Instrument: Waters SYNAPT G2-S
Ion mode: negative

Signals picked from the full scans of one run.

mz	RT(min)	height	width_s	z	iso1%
465.167	6.35	1.7e3	25	-	-
405.170	6.35	1.2e3	29	-	-
423.160	6.35	1.2e3	28	-	-
523.166	6.35	1.2e3	40	-	-
455.148	6.35	1.1e3	45	-	-
341.152	6.35	1.1e3	25	-	-
475.247	6.35	9.7e2	25	-	-
257.136	6.35	9.4e2	40	-	-
352.081	6.41	1.5e5	12	1	15
481.236	6.41	5.4e4	17	1	25
272.126	6.41	2.5e4	12	-	-
549.221	6.41	7.3e3	17	-	-
397.108	6.41	6.0e3	12	-	-
299.182	6.41	3.7e3	17	-	-
479.221	6.41	3.4e3	24	1	31
530.155	6.41	2.7e3	28	-	-
387.120	6.41	2.7e3	37	-	-
465.094	6.41	2.3e3	17	-	-
471.215	6.41	2.0e3	28	-	-
221.080	6.41	1.9e3	25	-	-
255.158	6.41	1.9e3	21	-	-
445.181	6.41	1.5e3	20	-	-
547.266	6.41	1.5e3	40	-	-
535.303	6.41	1.4e3	24	-	-
373.254	6.41	1.0e3	28	-	-
401.176	6.41	8.9e2	62	-	-
369.222	6.41	8.8e2	40	-	-
497.230	6.49	3.4e4	25	-	-
525.260	6.49	1.2e4	21	1	30
515.276	6.49	2.7e3	40	-	-
377.212	6.49	2.4e3	25	-	-
469.163	6.49	2.1e3	21	1	21
269.137	6.49	2.0e3	17	-	-
593.245	6.49	1.9e3	21	-	-
365.192	6.49	1.2e3	17	-	-
501.225	6.49	9.7e2	45	-	-
325.197	6.49	9.3e2	28	-	-
429.170	6.55	1.1e4	17	-	-
385.163	6.55	9.8e3	20	1	23
329.156	6.55	8.8e3	25	-	-
113.024	6.55	6.6e3	61	-	-
527.203	6.55	6.0e3	17	1	33
523.245	6.55	5.5e3	24	1	39
449.267	6.55	3.5e3	24	-	-
463.246	6.55	3.3e3	13	-	-
225.111	6.55	2.5e3	37	-	-
281.173	6.55	2.5e3	28	-	-
451.151	6.55	2.3e3	17	-	-
533.285	6.55	1.7e3	24	-	-
485.228	6.55	1.7e3	20	-	-
293.135	6.55	1.4e3	25	-	-
397.142	6.55	1.4e3	28	-	-
444.193	6.55	1.2e3	21	-	-
461.174	6.55	9.6e2	37	-	-
167.106	6.55	9.5e2	33	-	-
467.183	6.63	1.3e4	20	1	25
505.255	6.63	1.2e4	15	1	24
429.205	6.63	1.0e4	29	-	-
509.265	6.63	9.3e3	20	-	-
411.195	6.63	7.3e3	15	1	22
443.184	6.63	6.2e3	15	-	-
481.162	6.63	6.1e3	15	-	-
319.136	6.63	5.8e3	32	-	-
643.355	6.63	4.9e3	15	-	-
483.250	6.63	4.5e3	24	-	-
391.191	6.63	3.5e3	36	1	26
464.292	6.63	3.3e3	25	-	-
366.096	6.63	2.4e3	17	-	-
413.174	6.63	2.2e3	32	-	-
507.212	6.63	1.5e3	33	-	-
371.237	6.63	1.4e3	20	-	-
479.181	6.63	1.3e3	32	-	-
247.093	6.63	1.2e3	20	-	-
487.245	6.63	1.1e3	42	-	-
551.237	6.63	9.2e2	53	-	-
528.251	6.69	9.3e3	25	-	-
529.255	6.69	8.0e3	37	1	29
447.250	6.69	4.7e3	12	-	-
367.206	6.69	4.0e3	17	-	-
373.143	6.69	3.3e3	20	-	-
215.127	6.69	2.6e3	17	-	-
385.180	6.69	2.4e3	33	-	-
465.241	6.69	2.1e3	20	-	-
483.177	6.69	1.7e3	25	-	-
281.137	6.69	1.7e3	32	-	-
405.206	6.69	1.7e3	29	-	-
416.193	6.69	1.4e3	37	-	-
237.109	6.69	1.2e3	29	-	-
671.386	6.69	9.1e2	25	-	-
469.236	6.69	8.9e2	78	-	-
526.237	6.75	2.5e4	12	1	31
427.189	6.75	1.7e4	20	1	24
525.259	6.75	1.1e4	15	-	-
391.227	6.75	4.1e3	15	-	-
495.174	6.75	3.4e3	15	-	-
445.236	6.75	2.4e3	36	-	-
471.250	6.75	1.4e3	20	-	-
583.298	6.75	1.4e3	24	-	-
251.162	6.75	9.0e2	25	-	-
481.198	6.83	3.3e4	17	1	24
227.127	6.83	2.1e4	12	-	-
511.245	6.83	1.7e4	17	1	31
249.108	6.83	6.9e3	29	-	-
349.197	6.83	6.5e3	12	-	-
435.216	6.83	6.4e3	12	-	-
280.619	6.83	5.1e3	42	2	23
457.199	6.83	3.9e3	17	-	-
413.211	6.83	3.6e3	29	1	14
430.208	6.83	2.7e3	25	-	-
467.257	6.83	2.7e3	13	-	-
579.229	6.83	2.5e3	32	-	-
462.277	6.83	2.4e3	17	1	39
297.178	6.83	2.4e3	20	-	-
459.214	6.83	1.8e3	33	-	-
407.274	6.83	1.5e3	37	-	-
499.281	6.83	1.5e3	32	-	-
451.188	6.83	1.5e3	20	-	-
183.138	6.83	1.4e3	17	-	-
232.057	6.83	1.3e3	24	-	-
193.034	6.83	1.1e3	36	-	-
389.211	6.83	1.0e3	25	-	-
331.172	6.89	1.7e6	17	-	-
495.214	6.89	2.2e4	12	1	28
469.219	6.89	1.4e4	12	-	-
567.306	6.89	1.2e4	12	-	-
565.290	6.89	1.2e4	17	1	37
511.208	6.89	1.0e4	17	1	30
509.266	6.89	9.0e3	21	-	-
415.190	6.89	6.8e3	32	-	-
497.192	6.89	2.7e3	17	-	-
581.284	6.89	1.5e3	25	-	-
507.250	6.89	1.1e3	37	-	-
351.176	6.89	9.8e2	37	-	-
157.013	6.89	8.5e2	65	-	-
497.266	6.97	4.0e4	17	-	-
511.281	6.97	3.7e4	17	-	-
624.325	6.97	1.4e4	21	-	-
461.231	6.97	1.1e4	20	1	24
367.153	6.97	1.1e4	17	-	-
441.206	6.97	4.7e3	17	-	-
627.362	6.97	4.5e3	17	1	44
345.151	6.97	4.1e3	17	-	-
513.260	6.97	3.0e3	25	1	40
287.608	6.97	2.0e3	24	2	46
579.267	6.97	1.5e3	12	-	-
229.143	7.02	6.7e4	17	-	-
251.125	7.02	1.7e4	17	-	-
528.254	7.02	1.4e4	20	-	-
391.191	7.02	1.2e4	20	-	-
509.193	7.02	1.1e4	17	1	24
464.293	7.02	3.7e3	20	-	-
531.174	7.02	3.5e3	20	-	-
211.133	7.02	3.4e3	40	-	-
431.221	7.02	3.2e3	20	1	23
509.230	7.02	2.3e3	20	1	27
369.149	7.02	2.1e3	17	-	-
267.121	7.02	1.9e3	20	-	-
525.225	7.02	1.6e3	25	-	-
399.196	7.02	1.6e3	37	-	-
357.259	7.02	1.5e3	25	-	-
465.242	7.10	2.8e5	15	1	23
443.149	7.10	2.4e4	12	-	-
417.206	7.10	1.5e4	20	1	21
175.024	7.10	1.1e4	69	-	-
455.221	7.10	4.5e3	28	1	29
241.142	7.10	3.0e3	15	-	-
539.276	7.10	2.6e3	15	1	45
535.236	7.10	2.3e3	15	-	-
238.075	7.10	1.8e3	25	2	36
523.201	7.10	1.5e3	20	-	-
245.065	7.10	1.3e3	28	2	49
539.241	7.16	3.5e3	37	-	-
425.175	7.16	2.7e3	20	-	-
655.393	7.16	1.2e3	12	-	-
561.221	7.16	8.8e2	33	-	-
369.170	7.22	2.3e5	15	1	18
471.234	7.22	1.0e4	28	-	-
607.337	7.22	3.2e3	15	-	-
517.291	7.22	3.1e3	20	1	18
353.229	7.22	2.2e3	20	-	-
473.232	7.22	1.0e3	65	-	-
697.351	7.30	2.0e4	13	-	-
489.262	7.30	1.2e4	17	-	-
419.222	7.30	7.6e3	17	1	19
515.274	7.30	3.7e3	17	-	-
224.060	7.30	3.6e3	28	2	27
243.158	7.30	2.3e3	13	-	-
333.187	7.30	1.4e3	20	-	-
410.194	7.30	1.1e3	28	-	-
553.289	7.30	1.1e3	12	-	-
277.140	7.30	9.9e2	28	-	-
567.307	7.36	1.2e4	12	1	38
431.221	7.36	3.3e3	16	-	-
255.158	7.36	2.6e3	16	1	16
453.205	7.36	1.4e3	23	-	-
471.252	7.44	1.0e3	20	-	-
335.182	7.50	8.9e3	28	-	-
495.251	7.50	5.5e3	16	1	37
441.206	7.50	4.3e3	13	-	-
227.127	7.50	2.5e3	20	-	-
